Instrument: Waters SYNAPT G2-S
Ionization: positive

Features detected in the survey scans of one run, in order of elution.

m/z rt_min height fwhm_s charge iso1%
157.966 1.10 4.7e2 20 - -
263.135 1.18 9.5e2 21 - -
222.038 1.18 8.5e2 21 - -
228.084 1.18 7.4e2 25 - -
356.169 1.18 4.8e2 25 - -
186.148 1.18 3.6e2 16 - -
288.121 1.23 2.3e3 21 - -
253.116 1.23 1.7e3 21 - -
384.187 1.23 1.5e3 31 - -
269.161 1.23 8.6e2 20 - -
274.164 1.23 6.6e2 21 - -
281.074 1.23 5.6e2 16 - -
366.177 1.23 5.3e2 21 - -
177.958 1.23 4.8e2 31 - -
197.080 1.23 4.2e2 16 - -
185.092 1.31 1.5e3 16 - -
167.082 1.31 1.4e3 25 - -
273.059 1.31 9.0e2 20 - -
141.959 1.31 6.5e2 48 - -
206.080 1.31 6.0e2 21 - -
139.988 1.31 4.4e2 23 - -
208.945 1.31 3.3e2 33 - -
108.045 1.37 1.9e3 20 - -
143.002 1.37 7.0e2 16 - -
144.993 1.37 5.2e2 25 - -
135.056 1.37 4.4e2 16 - -
207.076 1.37 3.3e2 31 - -
339.094 1.45 8.3e2 25 - -
242.012 1.45 7.2e2 20 - -
158.962 1.45 4.3e2 33 - -
114.971 1.45 4.2e2 28 - -
215.972 1.45 3.8e2 28 - -
233.113 1.51 2.1e3 12 - -
359.036 1.51 2.0e3 16 - -
195.912 1.51 1.7e3 41 - -
250.959 1.51 1.5e3 12 - -
140.083 1.51 1.3e3 12 - -
113.964 1.51 1.2e3 56 - -
190.046 1.51 1.1e3 25 - -
303.984 1.51 8.3e2 28 - -
164.986 1.51 7.5e2 36 - -
151.923 1.51 6.6e2 28 - -
190.933 1.51 6.4e2 28 - -
165.016 1.51 6.2e2 20 - -
126.972 1.51 6.2e2 40 - -
321.080 1.51 5.8e2 20 - -
140.047 1.51 5.2e2 25 - -
159.957 1.51 4.2e2 31 - -
191.941 1.51 4.0e2 25 - -
279.093 1.56 1.9e3 73 - -
159.065 1.56 1.6e3 23 - -
155.082 1.56 1.6e3 20 - -
137.988 1.56 1.5e3 48 - -
186.056 1.56 1.3e3 40 - -
413.266 1.56 1.0e3 40 - -
255.097 1.56 8.1e2 16 - -
182.997 1.56 7.5e2 28 - -
125.987 1.56 5.0e2 36 - -
369.076 1.56 3.8e2 28 - -
129.014 1.64 1.5e3 15 - -
137.023 1.64 5.4e2 23 - -
334.111 1.70 2.4e3 36 - -
240.085 1.78 1.8e3 37 - -
182.057 1.78 1.6e3 12 - -
199.059 1.84 2.2e3 17 - -
244.062 1.84 2.0e3 37 - -
413.105 1.92 2.2e3 29 - -
264.086 1.92 2.1e3 29 - -
297.095 1.92 2.0e3 29 - -
230.081 1.92 1.9e3 37 - -
162.092 1.92 1.7e3 25 - -
292.102 1.92 1.6e3 25 - -
226.070 1.92 1.6e3 32 - -
193.097 1.92 1.5e3 24 - -
412.124 1.92 1.5e3 29 - -
378.080 1.98 2.3e3 37 - -
370.112 1.98 2.2e3 20 - -
425.104 1.98 1.8e3 49 - -
223.107 1.98 1.8e3 41 - -
438.138 1.98 1.8e3 29 - -
191.082 1.98 1.8e3 37 - -
408.128 1.98 1.6e3 34 - -
168.102 1.98 1.5e3 24 - -
410.145 1.98 1.3e3 29 - -
179.082 2.04 2.4e3 29 - -
283.076 2.04 2.4e3 34 - -
299.109 2.04 2.3e3 29 - -
453.099 2.04 2.3e3 37 - -
262.108 2.04 2.3e3 32 - -
199.095 2.04 2.2e3 54 - -
236.128 2.04 2.2e3 29 - -
351.108 2.04 2.2e3 49 - -
264.123 2.04 2.0e3 37 - -
183.065 2.04 2.0e3 41 - -
267.084 2.04 1.8e3 61 - -
162.022 2.04 1.8e3 34 - -
422.142 2.04 1.6e3 32 - -
209.043 2.04 1.6e3 57 - -
202.086 2.12 2.2e3 41 - -
280.117 2.12 2.2e3 24 - -
278.102 2.12 2.2e3 25 - -
123.081 2.12 2.1e3 20 - -
452.155 2.12 2.1e3 24 - -
369.116 2.12 1.9e3 46 - -
218.118 2.12 1.8e3 17 - -
120.044 2.12 1.8e3 29 - -
161.060 2.12 1.5e3 66 - -
384.130 2.18 2.1e3 29 - -
135.081 2.18 2.0e3 66 - -
189.053 2.18 1.7e3 32 - -
253.105 2.18 1.7e3 37 - -
145.102 2.18 1.4e3 62 - -
312.180 2.26 2.2e3 17 - -
232.060 2.26 1.8e3 32 - -
453.136 2.26 1.6e3 25 - -
322.129 2.26 1.1e3 25 - -
421.109 2.32 2.2e3 45 - -
259.077 2.32 1.6e3 49 - -
284.093 2.32 1.4e3 16 - -
436.123 2.40 2.1e3 44 - -
312.124 2.40 2.0e3 32 - -
313.161 2.40 1.2e3 45 - -
277.068 2.40 1.1e3 20 - -
165.091 2.46 2.4e3 57 - -
159.080 2.46 1.6e3 29 - -
215.125 2.46 1.5e3 16 - -
323.111 2.46 1.3e3 34 - -
237.110 2.46 1.3e3 32 - -
245.080 2.46 1.3e3 52 - -
277.106 2.46 1.3e3 44 - -
291.121 2.46 1.3e3 49 - -
318.134 2.46 1.3e3 29 - -
328.119 2.46 1.0e3 44 - -
219.138 2.46 7.9e2 69 - -
251.089 2.52 2.1e3 62 - -
161.096 2.52 2.1e3 54 - -
203.070 2.52 1.8e3 53 - -
295.116 2.52 1.6e3 25 - -
286.070 2.52 1.6e3 20 - -
179.107 2.52 1.4e3 49 - -
335.147 2.52 1.4e3 17 - -
253.141 2.52 1.1e3 29 - -
303.083 2.52 1.1e3 29 - -
113.986 2.52 7.2e2 49 - -
133.065 2.60 1.9e3 49 - -
373.146 2.60 1.7e3 52 - -
244.097 2.60 1.7e3 42 - -
273.074 2.60 1.4e3 49 - -
141.069 2.60 1.1e3 37 - -
479.154 2.60 1.1e3 32 - -
303.122 2.60 9.0e2 29 - -
301.107 2.60 8.9e2 17 - -
263.126 2.60 7.8e2 65 - -
275.127 2.60 6.3e2 42 - -
157.086 2.66 1.8e3 20 - -
260.128 2.66 1.8e3 54 - -
107.086 2.66 1.6e3 52 - -
121.102 2.66 1.4e3 45 - -
403.100 2.66 1.4e3 29 - -
195.101 2.66 1.3e3 53 - -
439.159 2.66 1.2e3 44 - -
137.097 2.74 2.1e3 57 - -
262.106 2.74 2.1e3 29 - -
273.114 2.74 9.2e2 49 - -
201.956 2.74 8.3e2 108 - -
121.065 2.80 1.7e3 74 - -
192.102 2.80 1.6e3 20 - -
163.112 2.80 1.3e3 29 - -
255.120 2.88 2.0e3 42 - -
231.101 2.88 1.8e3 65 - -
131.086 2.88 1.6e3 61 - -
239.126 2.88 1.5e3 49 - -
346.131 2.88 1.3e3 12 - -
159.117 2.88 1.2e3 53 - -
203.107 2.88 1.1e3 54 - -
143.086 2.88 8.9e2 65 - -
217.122 2.88 8.7e2 45 - -
304.154 2.94 1.8e3 20 - -
295.151 2.94 1.7e3 89 - -
325.162 2.94 1.0e3 37 - -
417.116 2.94 9.6e2 28 - -
259.059 2.94 8.8e2 32 - -
157.101 2.94 8.7e2 40 - -
455.188 2.94 7.4e2 117 - -
300.180 2.94 6.3e2 28 - -
219.102 2.99 2.4e3 33 - -
281.136 2.99 1.8e3 37 - -
111.081 2.99 1.7e3 24 - -
405.112 2.99 1.1e3 49 - -
451.157 2.99 7.0e2 20 - -
215.071 2.99 5.4e2 32 - -
305.135 2.99 5.2e2 20 - -
301.074 3.07 1.5e3 60 - -
273.050 3.07 1.0e3 24 - -
339.178 3.07 7.2e2 25 - -
231.062 3.13 2.2e3 20 - -
252.122 3.13 1.7e3 28 - -
467.150 3.13 1.7e3 20 - -
287.089 3.13 1.6e3 32 - -
441.139 3.13 1.5e3 37 - -
